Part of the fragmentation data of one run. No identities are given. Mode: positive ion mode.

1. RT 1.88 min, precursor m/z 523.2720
data = [(523.270, 91), (505.343, 54), (446.267, 4), (403.188, 6), (359.187, 9), (340.298, 9), (185.078, 30), (184.073, 100), (125.002, 8), (105.112, 11), (104.107, 26), (86.099, 7), (59.063, 26)]

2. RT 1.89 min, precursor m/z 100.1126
data = [(100.114, 57), (83.088, 69), (55.058, 100), (53.043, 4)]

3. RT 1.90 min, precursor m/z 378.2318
data = [(378.235, 14), (320.201, 7), (319.195, 100), (297.005, 4), (279.095, 86), (257.964, 6), (256.959, 5), (201.045, 9), (100.112, 16)]

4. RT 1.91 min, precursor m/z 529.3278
data = [(529.328, 100), (527.657, 1), (512.417, 2), (499.797, 6), (499.774, 1), (493.320, 1), (492.342, 11), (492.287, 3), (490.783, 2), (489.238, 3), (488.209, 6), (473.139, 3), (473.122, 2), (471.230, 1), (445.207, 3), (330.209, 3), (329.203, 5), (328.218, 1), (328.199, 1), (327.283, 1), (316.962, 1), (240.108, 1), (184.082, 1), (162.946, 3), (135.094, 1), (133.089, 1), (104.108, 6), (86.098, 1)]

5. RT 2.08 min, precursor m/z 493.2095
data = [(433.155, 100), (377.090, 38), (335.178, 26), (321.028, 19), (279.116, 15), (271.206, 9), (223.052, 13), (215.144, 8)]

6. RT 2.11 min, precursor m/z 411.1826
data = [(411.179, 100), (351.223, 6), (310.165, 35), (296.181, 9), (169.978, 3), (133.067, 66), (112.053, 4)]

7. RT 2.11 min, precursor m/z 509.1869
data = [(509.185, 100), (492.224, 18), (453.121, 20), (449.136, 1), (436.167, 6), (436.151, 2), (435.159, 4), (435.142, 1), (397.061, 7), (380.102, 8), (379.094, 12), (378.098, 1), (335.179, 5), (324.037, 4), (323.038, 5), (321.028, 7), (303.062, 1), (279.120, 2), (271.208, 1), (243.169, 2), (241.070, 2), (223.053, 10), (215.149, 1), (205.050, 2), (159.083, 2), (147.021, 1), (104.109, 5), (83.049, 2)]

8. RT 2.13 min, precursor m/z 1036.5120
data = [(1036.509, 34), (548.300, 44), (531.275, 100), (397.201, 6)]

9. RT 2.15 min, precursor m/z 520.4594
data = [(520.458, 100), (518.824, 1), (518.807, 1), (503.402, 2), (503.339, 1), (503.303, 1), (503.253, 8), (502.405, 1), (502.339, 1), (461.253, 1), (460.225, 1), (447.196, 3), (433.148, 2), (421.353, 3), (399.304, 2), (377.274, 1), (313.121, 1), (239.152, 2), (184.073, 4), (100.114, 13), (83.090, 1)]

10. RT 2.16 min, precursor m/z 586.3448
data = [(586.343, 57), (551.465, 4), (487.237, 100), (281.069, 11), (235.109, 14)]

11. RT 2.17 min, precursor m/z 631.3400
data = [(532.278, 100), (531.275, 23), (412.184, 6), (411.182, 4), (398.205, 15), (397.201, 8), (307.120, 4), (264.131, 7), (263.128, 11), (133.065, 7), (120.090, 9), (119.086, 29), (101.113, 10), (100.113, 29)]

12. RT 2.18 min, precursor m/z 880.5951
data = [(880.584, 25), (548.299, 39), (531.273, 100), (397.203, 5), (350.324, 9), (333.296, 5), (151.097, 5), (119.087, 6)]

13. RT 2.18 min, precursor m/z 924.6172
data = [(924.613, 33), (864.608, 9), (531.269, 6), (394.353, 100), (377.328, 63), (195.123, 33)]

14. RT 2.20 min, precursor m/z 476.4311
data = [(476.432, 100), (356.222, 37), (355.219, 11), (296.198, 100), (295.194, 55), (100.113, 27)]

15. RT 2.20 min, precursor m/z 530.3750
data = [(530.371, 100), (471.288, 44), (347.315, 4), (341.304, 11)]

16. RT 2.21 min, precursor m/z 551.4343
data = [(551.434, 71), (534.287, 42), (295.195, 100), (120.092, 5), (119.086, 7)]

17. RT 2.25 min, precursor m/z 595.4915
data = [(595.499, 100), (578.491, 8), (577.480, 71), (560.472, 24), (559.495, 8), (559.464, 19), (535.445, 3), (535.378, 6), (535.356, 4), (535.316, 7), (535.235, 5), (535.184, 24), (477.382, 4), (475.306, 8), (453.155, 6), (435.348, 8), (405.371, 9), (391.359, 5), (281.248, 4), (279.242, 3), (279.226, 7), (185.121, 6), (101.118, 4), (100.110, 6)]

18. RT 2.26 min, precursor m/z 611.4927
data = [(594.479, 12), (576.472, 23), (558.453, 11), (551.434, 100), (551.143, 5), (524.372, 55), (355.214, 5), (295.193, 98), (279.237, 5), (184.072, 7)]

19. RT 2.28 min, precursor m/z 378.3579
data = [(378.361, 65), (295.174, 5), (279.094, 100), (256.968, 4), (201.047, 12), (151.096, 9), (100.113, 17)]

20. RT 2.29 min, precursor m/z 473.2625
data = [(473.264, 100), (415.277, 3), (413.267, 1), (390.171, 5), (353.154, 1), (295.189, 3), (134.069, 2), (119.082, 1), (59.063, 19)]

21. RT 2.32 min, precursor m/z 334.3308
data = [(334.332, 100), (317.260, 7), (235.141, 2), (187.102, 3), (167.066, 16), (133.063, 6), (107.070, 7), (100.114, 12)]

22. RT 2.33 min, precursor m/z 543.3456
data = [(543.346, 100), (541.635, 1), (541.620, 1), (513.808, 6), (506.363, 13), (506.298, 3), (504.804, 1), (483.202, 1), (459.215, 2), (447.286, 1), (447.211, 2), (444.291, 1), (443.218, 1), (395.177, 4), (373.189, 1), (341.307, 3), (334.654, 1), (330.211, 2), (329.203, 1), (328.209, 1), (316.942, 1), (290.927, 1), (240.100, 1), (236.983, 1), (162.945, 2), (104.107, 8), (89.058, 1), (59.064, 1)]

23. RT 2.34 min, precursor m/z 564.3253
data = [(564.325, 100), (505.246, 5), (465.215, 14), (331.145, 69), (313.132, 4), (237.164, 9), (235.148, 42), (225.067, 3), (223.149, 5), (220.125, 7), (100.114, 6)]

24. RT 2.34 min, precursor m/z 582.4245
data = [(582.426, 14), (524.371, 100), (506.359, 8), (184.073, 11)]

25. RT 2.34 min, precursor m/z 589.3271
data = [(589.326, 100), (546.360, 1), (531.295, 1), (531.263, 1), (487.278, 1), (59.063, 13)]

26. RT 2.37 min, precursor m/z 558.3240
data = [(558.325, 100), (541.461, 2), (541.437, 3), (541.427, 4), (523.434, 13), (523.099, 6), (523.074, 3), (505.421, 12), (499.288, 8), (498.277, 3), (498.181, 7), (475.027, 3), (463.014, 3), (462.975, 4), (444.981, 7), (379.192, 5), (319.168, 8), (303.166, 4), (281.252, 2), (245.116, 6), (243.201, 4), (243.104, 2), (199.120, 2), (185.098, 4), (181.097, 2), (177.089, 4), (127.114, 6), (119.085, 10)]

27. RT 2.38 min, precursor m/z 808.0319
data = [(808.034, 24), (546.352, 100), (487.280, 21)]

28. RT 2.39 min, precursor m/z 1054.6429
data = [(1054.636, 18), (524.370, 100)]

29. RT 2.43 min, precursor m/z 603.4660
data = [(603.466, 72), (321.211, 100)]

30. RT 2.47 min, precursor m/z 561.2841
data = [(561.287, 100), (559.611, 1), (520.251, 1), (501.333, 1), (501.298, 2), (501.200, 1), (501.140, 2), (479.234, 2), (479.198, 4), (459.214, 1), (457.332, 2), (441.158, 4), (391.221, 1), (328.254, 1), (321.247, 3), (321.225, 1), (321.206, 1), (97.073, 1), (59.062, 9)]

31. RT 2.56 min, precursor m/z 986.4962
data = [(986.495, 26), (682.361, 86), (654.331, 18), (637.306, 100), (581.247, 11)]

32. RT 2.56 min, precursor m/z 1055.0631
data = [(1055.059, 20), (737.411, 54), (736.410, 100)]

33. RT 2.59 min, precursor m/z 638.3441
data = [(621.310, 8), (582.247, 100), (581.242, 17), (526.185, 25), (525.181, 9), (470.121, 4), (394.091, 5), (393.086, 6), (337.025, 7)]

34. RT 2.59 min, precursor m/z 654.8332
data = [(638.311, 49), (637.306, 100), (582.247, 13), (581.243, 49), (525.181, 15), (393.087, 4), (337.024, 5)]

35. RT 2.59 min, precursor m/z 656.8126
data = [(656.807, 21), (654.331, 11), (640.313, 7), (639.310, 100), (638.308, 5), (637.304, 85), (583.248, 36), (582.246, 9), (581.242, 32), (527.187, 9), (526.188, 5), (525.185, 7)]

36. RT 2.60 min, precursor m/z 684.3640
data = [(684.371, 100), (661.324, 5), (643.310, 21), (639.310, 21), (638.307, 2), (583.269, 1), (583.242, 7), (582.239, 4), (581.241, 2), (527.183, 3)]

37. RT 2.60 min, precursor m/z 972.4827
data = [(972.481, 23), (654.333, 30), (637.305, 100), (581.243, 13)]

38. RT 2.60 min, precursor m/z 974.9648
data = [(974.957, 63), (966.444, 6), (659.288, 70), (654.332, 17), (639.311, 7), (638.305, 10), (637.306, 100), (581.241, 13)]

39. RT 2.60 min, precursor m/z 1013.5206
data = [(1013.521, 36), (974.927, 6), (737.415, 6), (736.410, 100), (654.333, 27), (637.306, 99), (581.245, 10)]

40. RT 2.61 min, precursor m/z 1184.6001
data = [(1184.603, 40), (637.305, 8), (548.302, 10), (531.275, 100), (397.202, 6)]

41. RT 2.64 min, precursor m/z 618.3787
data = [(531.274, 100), (411.180, 6), (397.201, 10), (307.115, 4), (263.127, 9), (133.063, 5), (119.086, 20), (88.114, 27), (88.077, 15)]

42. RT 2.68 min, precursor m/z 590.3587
data = [(531.275, 75), (411.178, 5), (397.199, 7), (307.117, 5), (263.127, 5), (133.065, 5), (119.086, 20), (60.066, 8), (59.063, 100)]

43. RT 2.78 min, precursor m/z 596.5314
data = [(596.523, 50), (579.494, 9), (561.487, 37), (543.476, 11), (543.369, 23), (525.462, 4), (468.361, 6), (427.359, 5), (403.357, 100), (137.060, 22), (100.113, 12)]

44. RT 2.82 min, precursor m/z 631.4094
data = [(532.278, 100), (531.274, 21), (412.184, 4), (398.205, 11), (397.202, 7), (263.128, 6), (133.066, 4), (120.090, 6), (119.086, 18), (101.116, 8), (100.114, 31)]

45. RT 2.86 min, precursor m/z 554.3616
data = [(554.359, 29), (537.443, 8), (537.150, 13), (519.142, 6), (420.187, 12), (371.101, 100), (355.068, 63), (341.014, 4), (327.204, 4), (281.052, 19), (267.000, 16), (223.063, 25), (207.031, 9), (100.112, 5)]

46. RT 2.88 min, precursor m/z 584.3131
data = [(584.314, 100), (539.257, 79), (483.206, 4), (483.185, 9), (253.124, 5), (231.077, 7), (220.184, 5), (219.176, 3), (175.018, 6), (159.080, 20)]

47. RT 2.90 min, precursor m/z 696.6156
data = [(696.609, 100), (636.460, 5), (597.330, 1), (581.547, 7), (561.495, 1), (461.239, 1), (445.240, 1), (317.265, 1), (309.273, 1), (281.249, 2), (263.236, 1), (184.076, 3), (100.113, 14), (83.086, 1)]

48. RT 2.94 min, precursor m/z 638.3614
data = [(638.362, 100), (621.304, 1), (621.265, 1), (594.274, 1), (594.238, 1), (582.269, 1), (582.247, 4), (581.242, 1), (578.189, 1), (553.267, 1), (553.244, 1), (539.260, 10), (526.182, 3), (525.166, 1), (483.189, 2), (393.087, 1), (337.018, 1), (231.083, 1), (159.080, 1), (107.051, 1), (100.112, 9)]

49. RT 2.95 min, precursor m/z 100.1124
data = [(100.114, 63), (83.088, 76), (55.058, 100), (53.043, 4)]

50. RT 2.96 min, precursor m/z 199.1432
data = [(199.145, 100), (182.082, 10), (158.014, 18), (157.974, 54), (157.962, 9), (157.096, 32), (157.064, 9), (140.005, 6), (138.969, 9), (126.092, 6), (116.947, 18), (115.083, 3), (115.057, 13), (113.983, 29), (101.110, 5), (98.973, 40), (98.061, 2), (97.994, 7), (85.941, 2), (57.942, 4), (57.937, 11)]

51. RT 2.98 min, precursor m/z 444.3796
data = [(444.382, 100), (427.323, 2), (427.293, 3), (427.230, 2), (409.366, 2), (399.239, 3), (371.177, 4), (324.231, 5), (315.178, 4), (175.919, 2), (100.112, 4), (59.063, 40)]

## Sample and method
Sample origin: Homo sapiens
Treatment: peak exercise
Material: plasma
Clinical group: scleroderma, low risk of PAH
Method: reversed-phase LC-MS, positive mode, QTOF
Study: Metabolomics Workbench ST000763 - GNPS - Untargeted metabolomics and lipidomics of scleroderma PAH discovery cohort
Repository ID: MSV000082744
